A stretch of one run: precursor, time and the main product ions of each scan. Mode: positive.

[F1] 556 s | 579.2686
strong (>30%): 577.4424 164.9209 142.9402
medium (5-30%): 576.4272 166.9164
weak (<5%): 577.3300 576.4916 491.3892 385.3165 321.1943

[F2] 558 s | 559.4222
strong (>30%): 557.4696 557.4193 557.3735 528.4146 527.3958 289.1641 249.1526 233.1183 226.9530 219.1006

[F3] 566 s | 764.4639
strong (>30%): 560.5051 226.9519 158.9626
medium (5-30%): 762.5615 761.5446 561.5014 561.4195 438.1634 200.9505 159.9717

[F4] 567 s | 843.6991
strong (>30%): 433.3386
medium (5-30%): 474.3684 452.3556 451.3505 435.3437 434.3406
weak (<5%): 474.3260 437.1874 434.2635 226.9480

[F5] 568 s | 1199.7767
strong (>30%): 1199.7823
medium (5-30%): 1197.7692
weak (<5%): 617.4815 436.4535 205.1222 142.9393

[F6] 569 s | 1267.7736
strong (>30%): 1200.7738 1199.7815
medium (5-30%): 1202.7932 1201.8788 1201.7744 1201.6614 1200.6133 1199.6320 1199.5804 1199.4662

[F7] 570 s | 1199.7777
strong (>30%): 1199.7791
weak (<5%): 1197.7947 1064.4359 219.1759 216.9102

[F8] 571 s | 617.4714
strong (>30%): 333.2026
medium (5-30%): 615.4593 361.2347 334.2001 305.1692 226.9479
weak (<5%): 615.4221 560.4998 331.2102 331.1859

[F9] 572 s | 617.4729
strong (>30%): 333.2046 305.1714
medium (5-30%): 617.4708 615.4763 615.4528 560.4968 361.2299 334.2068 331.1890 306.1706

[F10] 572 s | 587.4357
strong (>30%): 585.4474 528.3442 307.2736 303.1907 292.1966 277.1470 261.1434 233.1300 226.9537

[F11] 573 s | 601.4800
strong (>30%): 261.1462
medium (5-30%): 599.4738 289.1779 264.1282 263.1246 262.1486 261.0757 226.9491 190.9241 158.9691

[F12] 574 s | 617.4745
strong (>30%): 617.4749 333.2014
medium (5-30%): 615.4628 560.5001 361.2182 334.2089 331.1875 305.1738 275.1210 158.9670

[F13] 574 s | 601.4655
strong (>30%): 261.1450
medium (5-30%): 601.4699 599.4608 289.1649 263.1221 262.1505 261.0927 226.9525 200.9416 158.9634

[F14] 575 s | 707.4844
strong (>30%): 640.4882 639.4961
medium (5-30%): 705.5247 641.5043 639.3148 574.5125 226.9503 200.9537 184.0738 158.9696

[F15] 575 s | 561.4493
strong (>30%): 249.1453
medium (5-30%): 561.4464 559.5045 559.4190 278.1780 277.1744 277.1299 250.1463 249.0776 217.1222

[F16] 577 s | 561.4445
strong (>30%): 249.1460
medium (5-30%): 561.4468 277.1764 250.1510
weak (<5%): 559.4974 559.4182 249.0911 249.0621 218.9228 158.9675

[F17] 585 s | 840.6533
strong (>30%): 840.6435 226.9532
medium (5-30%): 430.9133 362.9250 362.8885 294.9404 226.8909 200.9524 184.0697 158.9626

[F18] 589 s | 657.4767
strong (>30%): 317.1707
medium (5-30%): 655.5035 591.4695 590.4872 589.4688 319.1822 318.1706 282.2803 226.9491 216.9250

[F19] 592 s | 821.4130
strong (>30%): 686.4348 685.4355
medium (5-30%): 764.5972 687.4407 686.3279 226.9514 158.9611
weak (<5%): 685.2448 640.6049 282.2735

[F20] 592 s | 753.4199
strong (>30%): 686.4413 685.4379 615.4948
medium (5-30%): 687.4413 686.3267 617.4420 616.5098 616.4101 581.4322 226.9446

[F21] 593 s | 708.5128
strong (>30%): 641.5216 608.3812 607.3884 551.3209 495.2642
medium (5-30%): 706.5864 642.4974 552.3430 439.2026 200.9529

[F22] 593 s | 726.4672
strong (>30%): 686.4377 685.4344
medium (5-30%): 687.4422

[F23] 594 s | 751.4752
strong (>30%): 686.4393 685.4322 615.4943
medium (5-30%): 686.3967 685.3345 616.4913 616.4550 200.9564 158.9600 135.0080

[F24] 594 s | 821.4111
strong (>30%): 686.4438 685.4324
medium (5-30%): 688.4354 687.4430 686.3394 640.5990 615.4963 226.9506 216.9294 158.9665

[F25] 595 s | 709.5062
strong (>30%): 642.5123 641.5085 495.2614
medium (5-30%): 663.4497 643.5092 607.3832 552.3310 551.3284 496.2647 401.2311

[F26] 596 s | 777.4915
strong (>30%): 642.5182 641.5040
medium (5-30%): 706.6001 643.5302 643.4943 642.4490 641.2944 226.9544 184.0751
weak (<5%): 200.9506

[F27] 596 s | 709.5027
strong (>30%): 642.5115 641.5098
medium (5-30%): 643.5087 641.4144 607.3940 552.3340 551.3327 496.2690 495.2650 200.9530

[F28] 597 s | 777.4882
strong (>30%): 642.5203 641.5107
medium (5-30%): 644.5413 643.4744 642.4351 641.4019 226.9444 200.9499 184.0745 158.9674

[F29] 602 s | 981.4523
strong (>30%): 226.9520
medium (5-30%): 641.5217 641.4838 362.9313 294.9494 200.9577 158.9638
weak (<5%): 706.6073 294.9236 146.9716

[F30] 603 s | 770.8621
strong (>30%): 226.9524
medium (5-30%): 641.4959 631.5067 430.9288 362.9286 294.9326 228.9603 226.9130 200.9504 158.9688

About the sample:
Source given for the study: animalia
Instrument: maXis
Preparation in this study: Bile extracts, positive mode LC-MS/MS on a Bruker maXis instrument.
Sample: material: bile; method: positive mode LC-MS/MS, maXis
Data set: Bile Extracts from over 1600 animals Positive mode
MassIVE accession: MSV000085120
